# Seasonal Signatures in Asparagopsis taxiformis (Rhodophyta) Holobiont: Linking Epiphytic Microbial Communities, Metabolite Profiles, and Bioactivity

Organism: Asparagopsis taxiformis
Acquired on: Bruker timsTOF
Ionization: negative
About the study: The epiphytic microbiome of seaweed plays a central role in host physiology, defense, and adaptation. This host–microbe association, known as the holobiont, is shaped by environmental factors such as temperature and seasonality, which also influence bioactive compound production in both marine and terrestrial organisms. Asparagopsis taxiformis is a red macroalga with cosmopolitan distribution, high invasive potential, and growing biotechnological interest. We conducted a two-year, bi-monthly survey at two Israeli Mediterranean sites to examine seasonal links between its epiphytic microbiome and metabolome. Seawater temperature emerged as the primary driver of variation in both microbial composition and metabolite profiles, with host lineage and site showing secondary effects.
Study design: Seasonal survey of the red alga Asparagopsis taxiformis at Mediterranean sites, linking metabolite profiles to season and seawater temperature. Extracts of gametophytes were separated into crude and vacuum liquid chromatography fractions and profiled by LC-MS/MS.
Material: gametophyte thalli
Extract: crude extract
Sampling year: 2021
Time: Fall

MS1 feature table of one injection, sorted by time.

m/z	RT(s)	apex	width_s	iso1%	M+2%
253.0929	26	1.7e6	13	10	-
141.0168	26	5.2e5	7	-	-
219.0147	26	1.7e5	6	-	-
313.1140	26	1.2e5	13	-	-
127.0019	26	3.3e4	7	-	-
168.0333	26	1.4e4	12	-	-
146.0457	26	1.1e4	9	-	-
128.0352	26	8.3e3	9	-	-
221.0303	26	8.2e3	7	-	-
182.8248	28	9.6e5	9	-	-
180.8269	28	5.0e5	9	-	-
184.8228	28	4.8e5	9	-	-
138.8751	28	1.6e5	9	-	-
172.9413	28	1.2e5	7	-	-
136.8774	28	1.2e5	9	-	-
284.7333	28	1.1e5	7	-	-
286.7312	28	1.1e5	7	-	-
160.9219	28	1.1e5	9	3	92
154.9309	28	9.1e4	7	-	-
201.0040	28	7.6e4	7	8	-
174.9384	28	7.0e4	5	-	-
388.6390	28	6.6e4	5	-	-
240.7836	28	4.9e4	5	-	-
270.9458	28	4.6e4	7	-	-
386.6411	28	4.4e4	5	-	-
264.7365	28	4.2e4	9	-	-
390.6371	28	4.1e4	5	-	-
262.7386	28	3.8e4	9	-	-
282.7351	28	3.8e4	5	-	-
140.8725	28	3.7e4	7	-	-
288.7294	28	3.5e4	5	-	-
242.7813	28	3.4e4	5	-	-
160.8430	28	3.3e4	7	-	-
218.7891	28	2.9e4	9	-	-
344.6894	28	2.6e4	5	-	-
242.9252	28	2.6e4	7	-	-
244.9230	28	2.6e4	7	-	-
199.9926	28	2.4e4	5	-	-
201.9908	28	2.4e4	5	-	-
490.5472	28	2.3e4	5	-	-
342.6917	28	2.2e4	5	-	-
238.7857	28	2.2e4	5	-	-
226.8996	28	2.2e4	9	-	-
245.8082	28	2.2e4	5	-	-
228.8975	28	2.2e4	9	-	-
220.7865	28	2.2e4	9	-	-
492.5451	28	2.1e4	5	-	-
516.8393	28	2.1e4	9	-	-
518.8371	28	2.0e4	7	-	-
177.8694	28	2.0e4	11	-	-
266.7343	28	1.7e4	9	-	-
162.8407	28	1.7e4	7	-	-
772.9371	28	1.5e4	7	-	-
770.9393	28	1.5e4	7	-	-
642.7358	28	1.4e4	7	-	-
302.7051	28	1.4e4	5	-	-
542.8262	28	1.4e4	7	-	-
300.7069	28	1.3e4	5	-	-
446.5972	28	1.3e4	5	-	-
536.8338	28	1.3e4	7	-	-
260.7406	28	1.2e4	9	-	-
216.7913	28	1.2e4	9	-	-
176.9353	28	1.2e4	8	-	-
220.8784	28	1.2e4	7	-	-
346.6873	28	1.2e4	5	-	-
196.8336	28	1.2e4	5	-	-
488.5491	28	1.1e4	5	-	-
218.8810	28	1.1e4	5	-	-
640.7388	28	1.1e4	7	-	-
330.8060	28	1.1e4	5	-	-
366.6444	28	1.0e4	9	-	-
296.6874	28	1.0e4	15	-	-
644.7342	28	1.0e4	7	-	-
324.9281	28	9.7e3	7	-	-
106.9808	28	9.7e3	11	-	-
294.6893	28	9.4e3	15	-	-
326.9261	28	9.3e3	5	-	-
620.7457	28	8.7e3	7	-	-
520.8359	28	8.6e3	7	-	-
199.8606	28	8.4e3	5	-	-
346.8304	28	8.0e3	9	-	-
250.7391	28	7.9e3	13	-	-
322.6953	28	7.8e3	7	-	-
472.8895	28	7.8e3	7	-	-
368.6424	28	7.6e3	7	-	-
402.6487	28	7.0e3	7	-	-
238.9940	28	6.6e3	9	-	-
622.7441	28	6.5e3	7	-	-
474.8871	28	6.4e3	7	-	-
252.7371	28	6.4e3	13	-	-
364.6463	28	6.3e3	9	-	-
244.7790	28	6.3e3	7	-	-
325.0228	28	6.2e3	7	-	-
323.0239	28	6.1e3	11	-	-
308.8146	28	5.9e3	7	-	-
277.0058	28	5.9e3	11	-	-
300.8839	28	5.7e3	9	-	-
146.9063	28	5.3e3	11	-	-
176.8366	28	5.3e3	7	-	-
152.9366	28	5.2e3	9	-	-
344.8321	28	5.0e3	11	-	-
333.0190	30	4.6e5	9	10	94
436.9248	30	3.4e5	7	10	50
124.9914	30	2.7e5	11	2	5
434.9268	30	1.9e5	7	10	-
289.0696	30	1.5e5	7	11	36
392.9751	30	1.4e5	7	10	24
390.9773	30	1.1e5	7	10	-
691.0246	30	6.6e4	7	22	56
156.9279	30	5.6e4	7	-	-
198.7988	30	4.6e4	7	-	-
272.9441	30	4.6e4	7	-	-
540.8289	30	3.9e4	7	-	-
538.8311	30	3.9e4	7	-	-
689.0264	30	3.3e4	7	-	-
224.8780	30	3.1e4	5	-	-
222.8798	30	2.8e4	5	-	-
200.7968	30	2.5e4	7	-	-
163.8964	30	2.4e4	7	-	-
110.9757	30	2.3e4	7	-	-
165.8944	30	2.3e4	7	-	-
196.8009	30	2.2e4	7	-	-
210.0077	30	2.2e4	5	-	-
103.0037	30	2.1e4	9	-	-
258.8372	30	2.1e4	7	-	-
647.0753	30	2.1e4	7	-	-
172.8831	30	2.0e4	7	-	-
152.0386	30	2.0e4	9	-	-
347.0280	30	1.9e4	7	-	-
320.7388	30	1.9e4	7	-	-
318.7410	30	1.8e4	7	-	-
304.8042	30	1.8e4	5	-	-
124.0073	30	1.8e4	9	-	-
645.0773	30	1.5e4	7	-	-
126.9358	30	1.5e4	7	-	-
306.8022	30	1.5e4	5	-	-
324.9865	30	1.3e4	5	-	-
349.0248	30	1.3e4	7	-	-
322.9884	30	1.3e4	5	-	-
256.8399	30	1.2e4	9	-	-
452.8987	30	1.1e4	7	-	-
371.0722	30	1.1e4	7	-	-
298.8053	30	1.0e4	7	-	-
154.8492	30	9.8e3	7	-	-
260.8352	30	9.4e3	7	-	-
206.9106	30	9.2e3	7	-	-
158.9490	30	9.1e3	5	-	-
492.8828	30	8.9e3	7	-	-
204.9118	30	8.5e3	7	-	-
158.9251	30	8.3e3	9	-	-
302.8061	30	8.3e3	5	-	-
282.9459	30	8.3e3	9	-	-
284.9440	30	7.9e3	5	-	-
408.9483	30	7.8e3	7	-	-
596.7856	30	7.4e3	7	-	-
152.8513	30	7.2e3	7	-	-
178.8934	30	6.6e3	9	-	-
185.0076	30	6.6e3	9	-	-
378.7513	30	6.4e3	7	-	-
284.9615	30	6.2e3	7	-	-
173.0092	30	6.1e3	7	-	-
176.8964	30	6.1e3	12	-	-
256.8809	30	5.8e3	7	-	-
138.0229	30	5.8e3	9	-	-
380.7486	30	5.6e3	7	-	-
400.6505	30	5.4e3	7	-	-
148.9043	30	5.4e3	13	-	-
172.8429	32	1.5e6	7	-	-
170.8449	32	8.1e5	7	-	-
174.8408	32	7.4e5	7	-	-
218.8309	32	4.6e5	7	-	-
216.8327	32	3.2e5	7	-	-
220.8291	32	3.1e5	7	-	-
214.8349	32	1.7e5	7	-	-
128.8932	32	1.0e5	7	-	-
298.9409	32	6.0e4	9	7	97
242.8334	32	2.9e4	11	13	64
346.7778	32	2.8e4	7	-	-
130.8904	32	2.5e4	7	-	-
354.9893	32	2.4e4	11	22	107
344.7803	32	2.2e4	7	-	-
198.8837	32	1.9e4	11	-	-
507.1929	32	1.9e4	11	23	-
296.9615	32	1.6e4	7	-	-
298.9593	32	1.5e4	7	-	-
196.8859	32	1.4e4	11	-	-
240.8356	32	1.3e4	11	-	-
228.8328	32	1.3e4	9	-	-
311.0395	32	1.1e4	11	-	-
499.0895	32	1.1e4	11	30	-
182.9932	32	1.0e4	7	-	-
611.0898	32	9.3e3	7	-	-
192.9911	32	9.2e3	9	-	-
420.7779	32	8.8e3	7	-	-
300.8315	32	8.7e3	7	-	-
418.7801	32	8.4e3	7	-	-
609.0918	32	8.2e3	7	-	-
200.8810	32	8.2e3	9	-	-
348.7763	32	7.8e3	7	-	-
282.9283	32	7.6e3	7	-	-
